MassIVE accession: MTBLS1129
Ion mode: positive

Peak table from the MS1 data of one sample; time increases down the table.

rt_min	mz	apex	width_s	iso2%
10.73	148.976	5.9e3	16	-
10.73	208.942	1.6e4	17	-
10.73	184.001	7.6e3	14	-
10.74	191.939	4.3e3	48	-
10.75	256.941	4.1e3	8	-
10.77	231.898	5.2e3	8	-
10.79	285.892	3.9e3	11	-
10.79	199.976	3.8e3	17	-
10.81	152.994	4.9e3	31	-
10.82	259.895	1.7e4	13	-
10.82	277.860	4.0e3	3	-
10.82	320.829	3.9e3	21	-
10.82	318.898	5.8e3	22	-
10.83	302.926	3.6e3	31	-
10.83	236.939	5.6e3	5	-
10.84	182.985	3.8e4	29	-
10.86	155.991	6.3e3	22	-
10.86	334.870	5.6e3	17	-
10.89	236.942	5.1e3	5	-
10.95	218.974	5.5e3	23	-
10.96	336.909	5.1e3	30	-
10.96	247.891	3.7e3	29	-
11.00	298.045	6.2e4	2	-
11.00	316.055	2.4e4	1	-
11.00	88.954	2.0e4	2	-
11.00	198.941	1.1e4	1	-
11.00	88.023	8.6e3	2	-
11.00	77.039	7.5e3	1	-
11.00	350.835	7.0e3	2	-
11.00	100.113	6.4e3	1	-
11.00	368.847	5.9e3	2	-
11.00	280.096	4.6e3	1	-
11.01	200.995	2.3e4	25	-
11.01	217.994	3.9e3	22	-
11.01	307.905	3.7e3	72	-
11.03	219.896	4.3e3	8	-
11.04	236.939	5.3e3	12	-
11.06	276.895	7.2e3	14	-
11.06	305.900	6.9e3	35	-
11.06	218.977	5.2e3	3	-
11.08	111.969	5.7e3	3	-
11.14	236.073	1.7e4	8	-
11.14	236.942	5.1e3	8	-
11.16	155.980	3.9e3	8	-
11.18	279.907	4.1e3	2	-
11.20	236.073	2.0e4	2	-
11.20	111.984	4.1e3	3	-
11.21	255.945	7.5e3	2	-
11.21	219.896	3.7e3	8	-
11.24	325.915	3.6e3	47	-
11.25	255.942	7.4e3	9	-
11.27	236.073	2.2e4	4	-
11.31	236.070	2.2e4	12	-
11.31	219.005	5.1e3	10	-
11.33	254.997	5.1e3	45	-
11.35	219.008	4.9e3	3	-
11.36	236.942	4.7e3	3	-
11.38	279.907	3.9e3	8	-
11.38	273.951	2.0e4	3	-
11.39	219.005	5.0e3	12	-
11.47	236.939	4.0e3	4	-
11.48	255.945	8.6e3	3	-
11.50	88.954	2.0e4	2	-
11.50	77.039	1.3e4	1	-
11.50	198.941	1.1e4	1	-
11.50	350.835	7.7e3	1	-
11.50	280.097	6.5e3	2	-
11.50	100.111	5.2e3	1	-
11.50	404.933	5.1e3	1	-
11.50	368.846	4.4e3	2	-
11.52	142.975	6.6e3	43	-
11.53	279.907	3.8e3	24	-
11.55	255.945	8.0e3	2	-
11.55	279.092	4.2e3	8	-
11.58	158.028	2.1e4	72	-
11.62	236.070	2.6e4	3	-
11.68	255.945	7.7e3	8	-
11.69	144.999	3.9e3	4	-
11.71	236.073	2.7e4	13	-
11.71	257.979	9.0e3	36	-
11.76	236.070	2.6e4	3	-
11.77	274.965	3.6e3	3	-
11.79	219.005	4.0e3	3	-
11.84	142.978	5.8e3	2	-
11.84	271.916	5.5e3	7	-
11.84	219.005	3.7e3	6	-
11.87	254.997	4.0e3	3	-
11.94	236.073	2.7e4	2	-
